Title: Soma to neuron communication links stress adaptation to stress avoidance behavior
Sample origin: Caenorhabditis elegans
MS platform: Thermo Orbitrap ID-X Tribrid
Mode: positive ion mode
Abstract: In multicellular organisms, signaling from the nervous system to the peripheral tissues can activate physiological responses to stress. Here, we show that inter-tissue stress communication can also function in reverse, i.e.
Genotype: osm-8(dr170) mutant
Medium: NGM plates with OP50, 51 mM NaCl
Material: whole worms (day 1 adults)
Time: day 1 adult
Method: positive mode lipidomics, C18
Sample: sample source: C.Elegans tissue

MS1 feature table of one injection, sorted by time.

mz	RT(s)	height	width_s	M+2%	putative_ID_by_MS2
546.4001	246	4.3e6	6	-
523.3240	246	2.0e6	8	-
559.3952	246	1.4e6	8	-
448.3633	246	1.3e6	6	-	C24H50NO6+
453.3187	246	1.3e6	8	-
588.4470	246	9.7e5	8	-
501.3424	246	9.3e5	6	-
413.3261	246	9.3e5	8	-	C24H45O5+
482.3241	247	4.5e6	6	-
578.0394	247	1.3e6	15	-
676.4546	249	2.0e6	11	9
900.5343	250	8.8e5	6	37
866.5552	255	2.5e6	15	-
578.3739	255	1.0e6	17	-
781.9820	256	2.7e6	6	-
480.3449	258	1.0e6	6	-
399.3104	264	1.3e6	8	-	C23H43O5+
466.3291	269	2.8e6	8	-	C23H48NO6P [M+H]+
468.3448	275	3.5e6	6	5	C23H51NO6P+
382.3680	276	2.1e6	6	-	NAE 22:1, C24H47NO2 [M+H]+
399.3105	276	1.2e6	8	-
672.7669	276	8.9e5	8	-
1008.1447	287	1.2e6	8	-
298.3104	288	4.1e6	8	-	C19H40NO+
923.5711	288	2.1e6	8	-
800.5436	288	1.5e6	24	-
413.2662	291	3.1e6	15	-
379.3182	296	1.6e6	8	-	C22H44NaO3+
402.3941	296	1.0e6	8	-
357.3363	296	1.0e6	6	-	C22H45O3+
279.3046	296	9.3e5	6	-
295.2995	298	1.1e6	6	-
814.5593	307	1.2e6	21	-
355.2843	314	1.1e6	8	-	C21H39O4+
540.4987	319	2.0e6	6	-	C33H66NO4+
412.3785	320	1.0e6	6	-
391.2843	328	1.0e7	59	3
436.3421	328	3.6e6	61	4	C26H46NO4+
279.1591	328	1.4e6	67	-	C16H23O4+
379.2819	328	1.0e6	8	-
478.3891	328	9.6e5	62	-	C29H52NO4+
357.3000	329	2.4e6	8	-	C21H41O4+
802.5594	334	9.7e5	15	-
371.3155	337	6.7e6	9	3	Di(2-ethylhexyl) adipate, C22H42O4 [M+H]+
416.3734	337	2.3e6	9	-
393.2976	337	1.1e6	8	-
473.3179	351	1.0e6	9	-
410.3993	363	9.6e5	6	-	NAE 24:1, C26H51NO2 [M+H]+
800.5224	366	2.8e6	9	15	C46H74NO8P [M+H]+
326.3417	368	1.8e6	6	-	C21H44NO+
776.5224	389	8.9e5	11	15	C44H74NO8P [M+H]+
460.3633	390	1.5e6	41	-	C25H50NO6+
826.5379	396	5.9e7	8	15	C48H77NO8P+
848.5197	396	4.1e6	8	13
884.5911	396	1.1e6	6	-
540.4258	401	1.3e7	8	6	C31H58NO6+
801.5523	407	4.1e6	8	13
814.5380	413	1.4e6	9	17
802.5377	422	1.5e7	9	15
824.5199	422	1.0e6	9	12	C46H76NO8P [M+Na]+
440.4097	424	2.3e7	8	4	C27H54NO3+
764.5223	424	2.3e6	8	12	C43H75NO8P+
790.5381	431	2.0e6	12	15	C45H77NO8P+
828.5533	437	1.7e7	9	16	C48H78NO8P [M+H]+
850.5354	437	1.2e6	9	17	C48H78NO8P [M+Na]+
484.4360	439	1.2e6	8	-	C29H58NO4+
397.4039	440	2.2e6	9	-	C26H53O2+
900.5594	445	1.0e6	6	15	PI 38:6, C47H79O13P [M+NH4]+
752.5221	447	2.9e6	9	12	C42H74NO8P [M+H]+
371.3056	448	1.8e6	14	-	C24H39N2O+
740.5225	453	1.0e6	11	10	C41H75NO8P+
778.5379	459	7.5e6	12	13	C44H76NO8P [M+H]+
816.5538	459	1.4e6	11	15	C47H79NO8P+
828.5533	460	2.9e7	8	14	C48H78NO8P [M+H]+
850.5353	460	1.9e6	8	16
698.4991	468	2.2e6	8	12
670.4679	468	1.4e6	8	9
724.5149	477	1.3e6	8	11
696.4836	477	1.1e6	9	-
804.5534	482	3.0e7	11	14	C46H79NO8P+
826.5356	482	2.1e6	12	-	C46H78NO8P [M+Na]+
830.5693	483	2.6e6	9	17
766.5378	485	1.2e7	9	13
716.5225	485	3.5e6	9	10	C39H74NO8P [M+H]+
754.5380	489	1.9e6	12	13
413.3989	495	1.3e6	9	-	C26H53O3+
823.6040	498	9.9e5	8	14
852.5510	509	1.5e6	11	15
830.5690	510	2.2e7	11	15
704.5225	510	1.5e6	9	13	PC 30:1, C38H74NO8P [M+H]+
780.5536	512	4.1e6	23	14	C44H78NO8P [M+H]+
742.5381	512	3.2e6	12	13	C41H76NO8P [M+H]+
723.5882	513	2.3e6	8	11
568.4570	515	7.9e6	8	6	C33H62NO6+
914.5750	517	8.9e5	8	20	C48H85NO13P+
754.5381	520	9.8e5	9	13
806.5691	529	9.2e6	9	15	C46H81NO8P+
792.5536	532	4.7e7	9	14	C45H79NO8P+
814.5355	532	3.0e6	9	12	C45H78NO8P [M+Na]+
850.6066	532	1.4e6	8	16
689.5591	533	1.9e6	8	10
830.5694	535	4.1e6	8	16
818.5693	536	1.1e6	15	13	C47H80NO8P [M+H]+
730.5381	538	2.5e6	27	13	C40H77NO8P+
756.5534	552	5.7e6	9	13	C42H78NO8P [M+H]+
723.5881	552	1.2e6	8	11
902.5751	553	3.0e6	8	18	PI 38:5, C47H81O13P [M+NH4]+
718.5381	553	1.9e6	11	12
468.4410	561	9.6e6	9	5
730.5381	561	5.4e6	9	12	C40H77NO8P+
832.5850	562	4.9e6	9	17	C48H82NO8P [M+H]+
554.4415	564	1.6e6	8	-	C32H60NO6+
425.4353	564	1.3e6	8	-	C28H57O2+
768.5534	565	1.2e7	9	13
780.5534	567	1.5e7	9	14	C44H78NO8P [M+H]+
750.5068	567	9.0e5	9	-	PE 37:6, C42H72NO8P [M+H]+
802.5357	567	8.8e5	9	-	C44H78NO8P [M+Na]+
806.5692	571	7.5e7	9	14	C46H81NO8P+
828.5511	571	4.0e6	9	15	C46H80NO8P [M+Na]+
864.6221	571	2.4e6	9	18
756.5535	573	6.3e6	9	11	C42H78NO8P [M+H]+
718.5382	573	1.0e6	12	-
782.5691	579	8.7e6	17	14
744.5535	582	6.6e6	11	12	C41H78NO8P [M+H]+
759.5872	582	5.9e6	8	12
570.5470	582	1.4e6	8	10
742.5609	582	1.2e6	9	-
706.5381	582	9.9e5	9	8	PC 30:0, C38H76NO8P [M+H]+
794.5690	583	1.2e7	11	13	C45H80NO8P [M+H]+
718.5380	590	3.2e6	9	11
832.5848	594	5.7e6	14	16	PC 40:7, C48H82NO8P [M+H]+
726.5301	596	1.3e6	9	14	C44H72NO7+
698.4990	596	8.9e5	9	14
738.5067	603	6.6e6	8	13	PE 36:5, C41H72NO8P [M+H]+
756.5535	603	1.9e6	15	12	C42H78NO8P [M+H]+
744.5535	605	2.1e7	9	12	C41H78NO8P [M+H]+
766.5337	605	1.2e6	12	10
782.5689	608	1.0e7	11	13
764.5222	609	5.0e6	11	-	PE 38:6, C43H74NO8P [M+H]+
794.5689	614	1.5e7	11	14	C45H80NO8P [M+H]+
816.5511	615	9.5e5	11	14
770.5690	617	7.6e6	11	13	C43H80NO8P [M+H]+
678.5091	617	9.8e5	11	12	C43H68NO5+
808.5846	626	1.5e7	11	14
830.5668	626	1.1e6	11	13
732.5535	635	1.3e7	11	11
770.5690	637	4.4e7	9	13	C43H80NO8P [M+H]+
794.5696	637	4.8e6	11	-	C45H81NO8P+
792.5510	637	2.6e6	11	-
828.6223	637	2.0e6	9	15
738.6466	638	3.2e7	9	11
760.6285	638	1.6e6	11	14
737.6404	638	1.4e6	9	-
714.5068	643	1.1e6	9	10	PE 34:3, C39H72NO8P [M+H]+
702.5067	644	1.0e6	11	9	PE 33:2, C38H72NO8P [M+H]+
740.5225	647	9.7e5	9	12	C41H74NO8P [M+H]+
758.5689	649	1.3e7	11	13	C42H81NO8P+
752.5222	652	4.3e6	9	-	PE 37:5, C42H74NO8P [M+H]+
834.6005	652	3.2e6	11	15	C48H84NO8P [M+H]+
782.5694	656	2.2e6	9	16
808.5848	660	1.3e7	11	14
751.6193	660	1.1e6	8	11
830.5667	660	1.1e6	9	19
586.4384	661	2.0e6	8	9
631.4963	661	9.4e5	8	-
820.5849	664	6.5e7	9	14	C47H82NO8P [M+H]+
842.5664	664	3.8e6	9	14	C47H82NO8P [M+Na]+
878.6378	664	2.8e6	9	17
796.5846	675	1.2e7	12	14	C45H83NO8P+
780.5512	675	8.9e5	11	10	C42H80NO8P [M+Na]+
758.5689	676	1.4e7	11	13	C42H81NO8P+
752.5222	676	4.2e6	9	12	PE 37:5, C42H74NO8P [M+H]+
720.5538	678	1.5e6	11	9	PC 31:0, C39H78NO8P [M+H]+
690.5067	679	1.6e6	17	9
784.5848	681	3.7e7	11	13
806.5666	681	2.3e6	11	-
842.6377	681	1.3e6	9	16
746.5692	682	8.6e6	11	12	C41H80NO8P [M+H]+
822.6004	684	1.0e6	21	15	C47H85NO8P+
716.5224	690	9.3e5	8	11	PE 34:2, C39H74NO8P [M+H]+
758.5690	695	6.6e7	9	12	C42H81NO8P+
780.5510	695	3.7e6	11	10	C42H80NO8P [M+Na]+
816.6223	695	2.4e6	9	15
740.5226	698	1.3e6	9	11	PE 36:4, C41H74NO8P [M+H]+
766.5378	702	1.0e6	9	-	PE 38:5, C43H76NO8P [M+H]+
796.5846	705	7.6e6	11	16	C45H83NO8P+
778.5379	705	1.2e6	9	-	C44H77NO8P+
834.6003	707	1.0e6	11	17	C48H84NO8P [M+H]+
753.6128	710	1.7e8	11	10
808.5848	710	4.9e6	11	-
752.6066	711	1.1e7	9	-
775.5947	711	5.9e6	12	12
753.5777	711	1.9e6	8	7
811.6660	713	3.3e6	12	15	SM 42:3;O2, C47H91N2O6P [M+H]+
753.6579	713	1.2e6	11	-
784.5847	714	4.2e6	18	-
747.5730	717	1.0e6	20	5
716.5223	719	2.5e6	8	12	C39H74NO8P [M+H]+
810.6002	722	1.2e7	11	15	C46H84NO8P [M+H]+
822.6001	723	1.4e7	9	15	C47H85NO8P+
